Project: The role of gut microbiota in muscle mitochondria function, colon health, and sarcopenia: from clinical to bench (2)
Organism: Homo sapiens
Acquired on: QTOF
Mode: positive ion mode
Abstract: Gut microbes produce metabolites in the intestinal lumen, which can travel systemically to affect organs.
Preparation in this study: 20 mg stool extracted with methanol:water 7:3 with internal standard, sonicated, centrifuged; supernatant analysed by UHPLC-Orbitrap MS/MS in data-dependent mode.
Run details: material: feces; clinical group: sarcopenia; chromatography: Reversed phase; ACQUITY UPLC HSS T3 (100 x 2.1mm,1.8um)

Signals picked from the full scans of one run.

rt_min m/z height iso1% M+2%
3.59 223.094 4.6e2 - -
3.59 470.161 3.8e2 - -
3.59 269.174 1.3e3 - -
3.59 271.145 6.3e2 - -
3.59 215.082 5.4e2 - -
3.59 151.075 3.6e2 - -
3.60 242.187 7.2e2 - -
3.60 269.132 6.6e2 - -
3.60 560.330 4.9e2 - -
3.60 212.129 4.7e2 - -
3.60 283.152 4.3e2 - -
3.60 199.133 2.5e2 - -
3.60 141.091 2.4e2 - -
3.62 342.202 1.4e3 - -
3.62 159.992 3.0e2 - -
3.63 424.120 6.4e2 - -
3.63 396.125 6.2e2 - -
3.63 547.332 3.7e2 - -
3.63 193.122 2.8e2 - -
3.63 177.948 2.7e2 - -
3.64 583.292 9.7e2 - -
3.64 227.154 7.2e2 - -
3.64 251.126 4.6e2 - -
3.64 94.041 4.1e2 - -
3.64 578.337 1.3e3 26 -
3.64 559.336 6.5e2 - -
3.64 241.105 6.0e2 - -
3.64 241.143 5.4e2 - -
3.65 207.100 5.6e2 - -
3.66 95.085 4.5e2 - -
3.66 127.075 3.3e2 - -
3.67 279.120 8.6e2 - -
3.67 361.112 4.6e2 - -
3.67 312.122 4.0e2 - -
3.67 330.133 3.7e2 - -
3.67 267.158 3.1e2 - -
3.68 182.081 1.4e3 - -
3.68 164.070 8.5e2 - -
3.68 332.149 7.1e2 - -
3.68 197.117 5.7e2 - -
3.69 669.308 1.5e3 - -
3.69 229.191 1.4e3 - -
3.69 251.173 7.2e2 - -
3.69 314.138 5.1e2 - -
3.69 95.049 4.7e2 - -
3.69 374.228 1.1e3 - -
3.69 453.285 4.1e2 - -
3.69 131.950 3.2e2 - -
3.70 479.245 8.7e2 - -
3.70 211.133 8.4e2 - -
3.70 265.105 6.0e2 - -
3.70 151.112 3.4e2 - -
3.70 151.075 3.1e2 - -
3.70 255.159 3.1e2 - -
3.70 53.020 2.9e2 - -
3.71 179.107 4.6e2 - -
3.71 205.122 4.2e2 - -
3.71 85.065 4.0e2 - -
3.71 297.130 2.6e2 - -
3.72 604.351 6.0e2 - -
3.72 609.308 4.4e2 - -
3.73 91.055 2.8e2 - -
3.74 292.162 7.7e2 - -
3.74 126.021 3.2e2 - -
3.75 622.363 8.3e2 - -
3.75 424.120 6.4e2 - -
3.75 337.172 6.0e2 - -
3.75 627.317 5.5e2 - -
3.75 279.165 3.7e2 - -
3.75 306.170 3.4e2 - -
3.75 70.981 2.6e2 - -
3.76 281.136 7.3e2 - -
3.76 228.124 3.4e2 - -
3.77 209.117 7.0e2 - -
3.77 237.110 6.4e2 - -
3.77 225.148 5.8e2 - -
3.78 355.221 4.5e2 - -
3.79 713.333 1.4e3 - -
3.79 328.222 1.1e3 - -
3.79 258.181 1.1e3 - -
3.79 167.106 1.0e3 - -
3.79 357.698 7.2e2 - -
3.79 360.176 6.7e2 - -
3.79 127.076 4.4e2 - -
3.79 265.142 3.9e2 - -
3.79 342.201 3.4e2 - -
3.79 349.183 6.6e2 - -
3.79 155.107 4.3e2 - -
3.79 177.948 3.3e2 - -
3.79 194.116 2.8e2 - -
3.80 227.127 8.3e2 - -
3.80 249.110 5.5e2 - -
3.80 290.149 4.6e2 - -
3.80 277.156 4.0e2 - -
3.80 310.164 3.9e2 - -
3.81 518.316 1.4e3 - -
3.81 523.271 6.5e2 - -
3.81 288.180 5.5e2 - -
3.81 256.165 4.9e2 - -
3.81 302.207 3.9e2 - -
